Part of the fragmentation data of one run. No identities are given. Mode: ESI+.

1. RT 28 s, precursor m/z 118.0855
* [118.0863:100]
* [91.0583:9]

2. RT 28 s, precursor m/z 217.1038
* [217.1028:100]
* [165.0066:15]
* [192.9989:13]
* [164.0307:12]
* [200.9497:9]
* [115.0371:7]
* [174.9887:7]
* [100.9913:7]
* [136.0826:7]
* [211.0119:6]
* [174.9369:5]
* [194.9539:5]
* [112.9955:4]
* [165.0374:4]

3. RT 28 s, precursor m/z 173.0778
* [173.0782:100]
* [162.0116:23]
* [102.9690:21]
* [131.9285:18]
* [84.9599:17]
* [166.9874:15]
* [150.1892:13]
* [144.0012:10]
* [131.9730:9]
* [160.9746:9]
* [133.1041:6]

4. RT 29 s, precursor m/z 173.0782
* [173.0795:100]
* [84.9601:35]
* [125.9874:16]
* [143.9979:13]
* [162.0069:13]
* [161.9868:11]
* [165.0051:10]
* [133.9792:9]
* [150.9680:8]
* [131.9201:8]
* [168.9549:8]
* [126.9842:8]
* [102.9722:7]
* [130.9916:7]
* [149.9394:7]
* [90.8983:7]
* [116.0774:6]
* [125.8651:5]

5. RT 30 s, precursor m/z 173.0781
* [173.0774:100]
* [143.9972:45]
* [84.9582:23]
* [162.0119:14]
* [100.9930:13]
* [160.0220:13]
* [125.9894:11]
* [144.9922:8]
* [149.9358:7]
* [167.9508:5]

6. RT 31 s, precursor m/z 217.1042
* [217.1038:100]
* [128.0703:21]
* [125.0303:10]
* [140.9999:7]
* [112.9894:6]
* [144.1374:6]
* [150.9486:6]
* [192.9550:6]
* [130.9829:5]
* [164.9178:5]
* [119.0022:5]
* [84.9618:4]
* [195.0338:4]
* [211.0134:4]

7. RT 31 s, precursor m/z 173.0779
* [173.0757:100]
* [150.0137:34]
* [84.9576:33]
* [167.9531:18]
* [168.9810:17]
* [98.9798:15]
* [132.1011:14]
* [157.0112:14]
* [125.9849:12]
* [143.9969:10]
* [163.0085:7]
* [94.0632:5]

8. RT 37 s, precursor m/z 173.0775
* [162.0082:100]
* [125.9853:79]
* [84.9581:71]
* [150.0117:63]
* [143.9977:51]
* [102.9694:37]
* [131.9251:29]
* [150.9654:25]
* [132.9567:24]
* [157.0087:14]

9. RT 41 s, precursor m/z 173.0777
* [173.0764:100]
* [143.9954:25]
* [84.9584:25]
* [162.0110:20]
* [125.9844:17]
* [144.9642:13]
* [143.9795:12]
* [155.0304:12]
* [150.0186:10]
* [145.0027:9]
* [148.9968:7]
* [167.9688:5]

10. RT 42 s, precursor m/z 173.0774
* [173.0802:100]
* [84.9610:36]
* [143.9932:26]
* [162.0113:22]
* [81.0319:12]
* [166.9854:12]
* [125.9809:7]
* [145.9697:7]
* [165.0090:7]
* [163.9591:7]
* [122.0183:6]
* [139.0177:5]

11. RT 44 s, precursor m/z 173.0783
* [173.0765:100]
* [125.9886:21]
* [84.9568:20]
* [143.9929:14]
* [166.9803:10]
* [137.0564:8]
* [145.0053:7]
* [155.1023:6]
* [120.9788:5]
* [163.0112:5]
* [167.9527:5]
* [154.0146:5]
* [97.0609:4]

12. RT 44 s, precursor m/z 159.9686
* [159.9682:100]
* [97.9692:45]
* [141.9557:36]
* [131.9746:21]
* [113.9649:15]
* [117.9794:12]
* [101.0116:12]
* [137.0057:11]
* [157.0267:11]
* [133.9861:9]
* [83.0190:8]
* [95.0472:7]
* [84.9584:7]
* [98.9373:7]
* [140.9680:7]
* [100.9955:7]
* [115.9815:4]

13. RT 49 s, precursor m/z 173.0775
* [173.0787:100]
* [143.9934:24]
* [84.9584:21]
* [125.9866:19]
* [162.0086:15]
* [102.9738:8]
* [148.9545:8]
* [149.9385:8]
* [150.0121:8]
* [154.9631:7]
* [126.9880:7]
* [112.1201:7]
* [130.9620:6]
* [99.0042:6]
* [122.0204:5]
* [149.9649:5]
* [151.0160:4]

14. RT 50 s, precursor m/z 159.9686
* [159.9678:100]
* [113.9635:48]
* [114.9684:34]
* [118.9405:20]
* [141.9600:20]
* [117.9798:19]
* [107.0267:18]
* [140.0869:17]
* [124.9730:13]
* [141.9357:13]
* [97.9589:12]
* [142.9545:8]
* [100.9979:8]

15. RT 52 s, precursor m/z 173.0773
* [173.0780:100]
* [125.9830:27]
* [143.9984:21]
* [84.9601:19]
* [162.0090:13]
* [102.9700:12]
* [149.9378:10]
* [111.9872:8]
* [130.0775:7]
* [149.0045:7]
* [154.9638:7]
* [127.1126:6]
* [127.9870:6]
* [126.9574:5]
* [167.0085:5]

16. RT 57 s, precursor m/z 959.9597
* [959.9724:100]
* [668.1307:14]
* [922.0218:12]
* [571.8655:10]
* [718.4305:10]
* [445.8350:10]
* [607.6321:10]
* [830.6279:9]
* [351.9483:9]
* [825.9811:9]
* [809.0284:8]
* [830.0044:8]
* [754.0293:8]
* [826.0618:7]
* [584.8817:7]
* [579.9352:7]
* [602.9375:7]
* [860.7916:7]
* [436.4223:6]
* [626.0079:6]
* [957.9931:6]

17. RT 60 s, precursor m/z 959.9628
* [959.9708:100]
* [957.9904:22]
* [789.7910:20]
* [651.8828:13]
* [453.9915:11]
* [605.5252:11]
* [711.9439:10]
* [485.5857:9]
* [650.8269:8]
* [834.4747:8]
* [552.7598:8]
* [839.3918:8]
* [813.3000:7]
* [928.5039:7]
* [675.8133:7]
* [454.9512:6]
* [646.7430:6]
* [757.8362:5]

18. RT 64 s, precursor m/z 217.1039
* [217.1044:100]
* [193.0078:22]
* [128.0670:14]
* [192.9553:10]
* [195.0206:8]
* [164.0083:7]
* [133.9531:7]
* [132.9502:6]
* [194.9528:6]
* [166.9853:5]
* [215.2014:5]

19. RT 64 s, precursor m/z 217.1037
* [217.1015:100]
* [142.9329:11]
* [166.9861:11]
* [211.0094:10]
* [155.0625:9]
* [176.0592:7]
* [159.0073:6]
* [198.9548:4]

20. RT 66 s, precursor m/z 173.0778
* [173.0764:100]
* [125.9858:28]
* [84.9594:26]
* [162.0091:25]
* [125.9634:21]
* [149.9446:14]
* [142.9843:13]
* [102.9677:12]
* [140.0308:12]
* [133.9750:11]
* [131.9314:10]
* [154.9365:9]
* [82.0250:7]
* [121.0084:7]
* [156.9595:5]

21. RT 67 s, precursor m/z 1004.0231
* [943.9839:100]
* [945.0057:23]
* [190.9802:11]
* [229.1122:11]
* [83.0243:9]
* [790.8874:9]
* [946.0299:9]
* [853.1844:9]
* [724.7054:8]
* [565.8817:8]
* [891.6068:8]
* [943.8837:7]
* [868.7560:7]
* [293.9950:6]
* [793.9663:6]
* [868.1062:6]
* [721.9102:6]
* [793.7788:6]
* [875.6574:5]
* [927.3691:5]
* [945.9738:4]

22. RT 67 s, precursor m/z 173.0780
* [173.0763:100]
* [84.9601:13]
* [162.0065:10]
* [134.0269:7]
* [143.9720:7]
* [152.1680:7]
* [120.9809:6]
* [125.9879:5]
* [169.9807:4]
* [150.9837:4]
* [109.0997:4]
* [163.0098:4]
* [113.9410:4]
* [132.9258:4]
* [166.9884:4]
* [102.9549:4]
* [139.0176:3]
* [155.0078:3]
* [155.1074:3]
* [150.0105:3]

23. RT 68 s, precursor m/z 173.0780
* [173.0786:100]
* [84.9579:50]
* [125.9845:23]
* [149.9385:16]
* [143.9941:15]
* [115.0351:9]
* [150.9623:9]
* [137.0609:8]
* [155.9673:7]
* [122.0200:6]
* [148.9775:6]
* [154.0289:6]
* [162.0047:6]
* [120.9794:4]
* [151.9405:4]
* [150.0173:4]
* [130.9653:3]

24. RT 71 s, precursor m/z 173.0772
* [173.0771:100]
* [84.9576:33]
* [143.9974:18]
* [162.0130:16]
* [102.9701:15]
* [112.0382:10]
* [149.1860:8]
* [140.9523:8]
* [167.9483:7]
* [90.9042:7]
* [132.9575:7]
* [162.9094:7]
* [132.0009:6]
* [168.0031:6]
* [125.9834:5]
* [149.9467:5]
* [165.0059:5]
* [121.9799:4]

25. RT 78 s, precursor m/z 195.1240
* [195.1228:100]
* [89.0588:20]
* [125.9909:15]
* [173.9823:15]
* [149.0160:11]
* [79.0213:11]
* [103.0514:11]
* [135.0461:10]
* [171.0354:10]
* [130.9941:9]
* [165.9880:9]
* [176.9906:9]
* [155.9757:9]
* [188.9787:9]
* [166.9711:8]
* [171.9847:8]
* [184.0231:8]
* [84.9596:8]
* [118.0839:8]
* [183.9992:7]
* [142.9742:5]

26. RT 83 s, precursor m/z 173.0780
* [173.0790:100]
* [84.9597:30]
* [143.9980:24]
* [149.9426:12]
* [162.0065:11]
* [125.9861:10]
* [163.0124:7]
* [135.0443:7]
* [110.9743:7]
* [115.0196:6]
* [85.9624:5]
* [142.0667:5]
* [130.9908:5]
* [150.9694:5]
* [167.9511:4]
* [94.9438:4]

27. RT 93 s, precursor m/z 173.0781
* [173.0764:100]
* [84.9591:26]
* [143.9944:25]
* [150.0127:20]
* [125.9831:14]
* [154.9216:14]
* [162.0009:11]
* [132.0562:11]
* [102.9659:11]
* [131.9318:11]
* [156.9636:10]
* [154.9490:8]
* [127.9926:7]

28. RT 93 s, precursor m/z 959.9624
* [959.9672:100]
* [395.4041:12]
* [637.9231:12]
* [575.8055:11]
* [786.6092:10]
* [957.9880:10]
* [550.2864:9]
* [337.9519:9]
* [429.8222:8]
* [607.8151:8]
* [958.0386:8]
* [765.8208:7]
* [578.8281:7]
* [730.8956:7]
* [744.4119:7]
* [835.0410:7]
* [583.8165:6]
* [650.6075:6]
* [426.3128:5]
* [636.8505:5]

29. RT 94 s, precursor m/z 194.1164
* [194.1156:100]
* [135.0425:12]
* [164.9858:12]
* [169.9456:11]
* [89.0632:11]
* [148.9877:8]
* [176.0053:8]
* [136.0457:8]
* [165.0270:7]
* [175.0154:7]
* [118.9407:6]
* [170.9702:6]
* [188.9772:6]
* [129.0256:5]
* [164.1638:5]
* [87.0439:4]
* [146.9402:4]

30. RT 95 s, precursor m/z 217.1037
* [217.1053:100]
* [176.9428:11]
* [198.8123:10]
* [129.9813:10]
* [157.0251:8]
* [138.0081:8]
* [162.0054:7]
* [192.9661:7]
* [139.9849:6]
* [119.0027:5]
* [157.9597:3]

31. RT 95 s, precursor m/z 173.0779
* [173.0783:100]
* [84.9599:20]
* [149.9393:11]
* [150.0160:11]
* [140.0332:9]
* [139.0122:8]
* [170.9831:8]
* [148.9979:7]
* [117.9323:7]
* [132.0010:6]
* [167.9600:6]
* [143.9925:6]
* [155.1021:5]
* [151.0168:4]
* [167.0173:4]
* [131.9288:3]

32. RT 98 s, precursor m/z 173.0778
* [173.0778:100]
* [139.0199:16]
* [131.0289:16]
* [150.0113:15]
* [84.9600:12]
* [121.0048:11]
* [122.0135:9]
* [127.0693:9]
* [170.0614:9]
* [162.0001:7]
* [131.9276:5]

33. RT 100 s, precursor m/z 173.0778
* [173.0772:100]
* [150.0093:16]
* [144.0041:14]
* [146.0085:12]
* [133.0193:11]
* [149.0050:11]
* [167.0130:10]
* [84.9528:10]
* [125.9865:10]
* [102.0099:8]
* [139.0157:6]
* [151.0064:6]
* [126.9692:5]

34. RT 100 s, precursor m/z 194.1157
* [194.1173:100]
* [135.0455:20]
* [137.0653:9]
* [136.0415:7]
* [120.0413:6]
* [120.0165:5]
* [118.9141:5]
* [166.0085:5]
* [103.0492:4]
* [133.0876:4]
* [127.8682:4]
* [146.9370:4]
* [134.9416:4]
* [126.9730:4]
* [136.9280:4]
* [130.9659:3]

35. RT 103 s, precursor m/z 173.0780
* [173.0773:100]
* [150.0121:21]
* [84.9585:13]
* [128.0601:11]
* [167.0341:9]
* [133.9252:8]
* [131.9742:8]
* [162.0120:7]
* [133.0145:7]
* [127.0830:6]
* [129.9941:6]
* [126.9900:5]
* [113.9312:4]
* [149.9385:3]

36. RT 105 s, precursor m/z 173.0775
* [173.0780:100]
* [149.9370:12]
* [132.0006:10]
* [151.0518:10]
* [143.9967:9]
* [150.0123:9]
* [111.0809:9]
* [85.0273:8]
* [120.0062:7]
* [162.9946:7]
* [95.0809:7]
* [154.9892:7]
* [92.9502:6]
* [130.9917:6]
* [142.9655:6]
* [115.0744:6]
* [148.0158:6]
* [155.9569:6]
* [126.9694:5]
* [84.9583:5]
* [122.0180:5]
* [168.0324:5]
* [88.0115:4]
* [125.9857:4]
* [167.0177:4]
* [131.9298:4]

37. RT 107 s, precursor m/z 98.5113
* [87.0040:100]
* [96.0089:90]
* [88.9510:60]
* [95.0298:42]
* [86.0050:34]
* [90.9445:31]
* [95.0097:13]

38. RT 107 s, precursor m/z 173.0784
* [173.0775:100]
* [150.0114:38]
* [131.9283:32]
* [132.0021:14]
* [104.0101:12]
* [84.0809:10]
* [125.9845:9]
* [139.0526:9]
* [84.9586:8]
* [102.9717:8]
* [97.9920:7]
* [112.0466:7]
* [133.0063:7]
* [79.0206:6]
* [148.0142:6]
* [162.0007:6]
* [120.9523:5]
* [155.0965:5]
* [133.9214:4]

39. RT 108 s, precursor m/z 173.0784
* [173.0790:100]
* [84.9597:12]
* [167.0085:10]
* [160.9924:10]
* [143.0632:9]
* [148.9901:7]
* [138.9977:7]
* [150.0051:7]
* [149.9294:6]
* [131.9287:6]
* [125.9738:4]
* [149.0105:3]

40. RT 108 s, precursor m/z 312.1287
* [180.0876:100]
* [217.0057:20]
* [274.0830:19]
* [134.0601:14]
* [181.0908:14]
* [217.1140:12]
* [271.0349:11]
* [312.1330:11]
* [174.9004:10]
* [307.9642:10]
* [237.0271:10]
* [277.9002:10]
* [303.0500:9]
* [256.0730:9]
* [220.8928:7]
* [235.0480:7]
* [244.9171:7]
* [259.0862:7]
* [178.0714:7]
* [221.2087:6]
* [288.9574:5]

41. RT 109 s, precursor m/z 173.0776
* [173.0784:100]
* [150.0099:29]
* [143.9963:19]
* [131.0345:17]
* [104.0088:11]
* [132.0011:9]
* [151.9361:9]
* [139.0190:9]
* [122.0179:9]
* [130.9949:9]
* [144.9718:8]
* [149.9298:6]
* [150.9459:4]

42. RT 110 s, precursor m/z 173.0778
* [173.0791:100]
* [158.9973:12]
* [132.0005:9]
* [138.0255:9]
* [131.0300:7]
* [101.0688:6]
* [161.9819:6]
* [151.0163:5]
* [150.0134:5]
* [84.9547:5]
* [153.9993:5]
* [129.9884:5]
* [131.0082:4]

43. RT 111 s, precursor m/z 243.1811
* [243.1836:100]
* [193.1392:36]
* [202.1087:13]
* [123.1125:9]
* [160.9934:7]
* [198.0205:7]
* [102.0918:7]
* [173.1218:7]
* [124.1186:6]
* [212.0425:6]
* [218.9731:6]
* [202.0326:6]
* [173.0267:5]
* [149.0171:5]
* [181.0335:5]
* [195.9651:5]
* [207.1705:5]
* [212.9113:5]
* [196.9520:4]
* [200.0210:4]
* [184.1650:4]
* [185.0512:4]
* [100.9449:4]
* [116.9508:4]
* [218.9382:4]
* [200.1004:3]
* [223.9935:3]
* [211.9765:3]

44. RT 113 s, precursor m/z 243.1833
* [243.1821:100]
* [102.0897:39]
* [123.1139:13]
* [197.2356:8]
* [199.0651:6]
* [135.9422:5]
* [149.0400:5]
* [131.0002:5]
* [145.0487:5]
* [152.1029:5]
* [101.0035:4]
* [202.0334:4]
* [203.0259:4]
* [100.1127:4]
* [132.0786:4]
* [173.0323:4]
* [202.1099:4]
* [157.0289:3]
* [205.9784:3]
* [81.9415:2]
* [173.1150:2]

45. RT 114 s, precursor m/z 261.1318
* [261.1331:100]
* [132.0962:38]
* [146.0686:20]
* [217.0749:16]
* [237.0081:13]
* [182.0893:12]
* [136.0810:12]
* [188.0076:12]
* [178.9439:11]
* [183.0147:11]
* [233.0485:11]
* [176.9927:10]
* [188.9938:10]
* [168.9685:9]
* [233.0977:8]

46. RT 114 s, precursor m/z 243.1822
* [243.1830:100]
* [102.0906:31]
* [123.1232:7]
* [218.0868:5]
* [109.0582:5]
* [161.0861:4]
* [85.0268:4]
* [119.0292:4]
* [136.9535:4]
* [201.9883:4]
* [185.1684:4]
* [167.0135:3]

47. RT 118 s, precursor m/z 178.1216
* [178.1206:100]
* [105.0308:23]
* [119.0474:17]
* [150.0180:17]
* [167.9810:12]
* [113.0281:11]
* [81.0693:11]
* [100.9897:10]
* [103.9537:10]
* [79.0208:7]
* [137.9585:7]
* [174.9850:7]

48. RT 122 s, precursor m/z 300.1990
* [300.1980:100]
* [216.1235:20]
* [143.0955:18]
* [193.1357:11]
* [159.0675:10]
* [202.1018:10]
* [250.1551:7]
* [203.1094:7]
* [123.1167:5]
* [115.0344:5]
* [245.1516:5]
* [184.1157:4]
* [95.0850:4]
* [269.0748:4]
* [284.1784:4]
* [126.0512:4]
* [144.0990:4]
* [251.0021:4]
* [234.1743:4]
* [202.0760:3]
* [217.1246:3]
* [271.0196:3]
* [285.1837:3]
* [161.0345:3]
* [222.1201:3]
* [142.0898:3]
* [241.0240:3]
* [216.1533:3]

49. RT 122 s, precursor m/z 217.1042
* [217.1043:100]
* [149.0127:6]
* [192.9622:4]
* [153.0914:3]
* [195.0211:3]
* [160.0109:3]
* [211.9500:3]
* [160.0798:3]
* [147.9744:2]

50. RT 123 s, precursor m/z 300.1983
* [300.1999:100]
* [193.1379:34]
* [102.0910:13]
* [123.1161:7]
* [202.1081:6]
* [159.0664:6]
* [81.0685:5]
* [216.1222:5]
* [194.1420:3]
* [250.1495:3]
* [145.0493:2]
* [234.1755:2]
* [206.1462:2]
* [128.0984:2]
* [85.0633:2]
* [121.1059:2]
* [184.1696:2]
* [292.3305:2]
* [294.0093:2]
* [222.9361:2]
* [231.9376:1]
* [245.1487:1]
* [255.0046:1]
* [290.6964:1]
* [84.0565:1]
* [146.0530:1]
* [75.0266:1]
* [99.0437:1]

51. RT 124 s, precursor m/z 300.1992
* [300.1985:100]
* [193.1368:46]
* [102.0914:7]
* [216.1230:7]
* [123.1153:6]
* [145.0496:6]
* [202.1027:5]
* [206.1445:4]
* [101.0283:4]
* [128.1051:3]
* [298.2011:3]
* [159.0653:3]
* [283.1766:3]
* [237.1434:3]
* [280.1019:3]
* [99.0770:2]
* [103.0500:2]
* [241.0383:2]
* [143.0988:2]
* [211.0273:2]
* [119.0485:2]
* [273.1125:2]
* [125.0233:2]
* [191.0129:2]
* [99.0387:2]
* [259.0840:2]
* [84.0792:2]
* [174.1247:2]

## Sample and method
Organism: Mus musculus
MS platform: Bruker impact HD (Q-TOF)
Preparation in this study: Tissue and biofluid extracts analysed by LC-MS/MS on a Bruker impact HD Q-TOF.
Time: embryonic day 17.5
Study: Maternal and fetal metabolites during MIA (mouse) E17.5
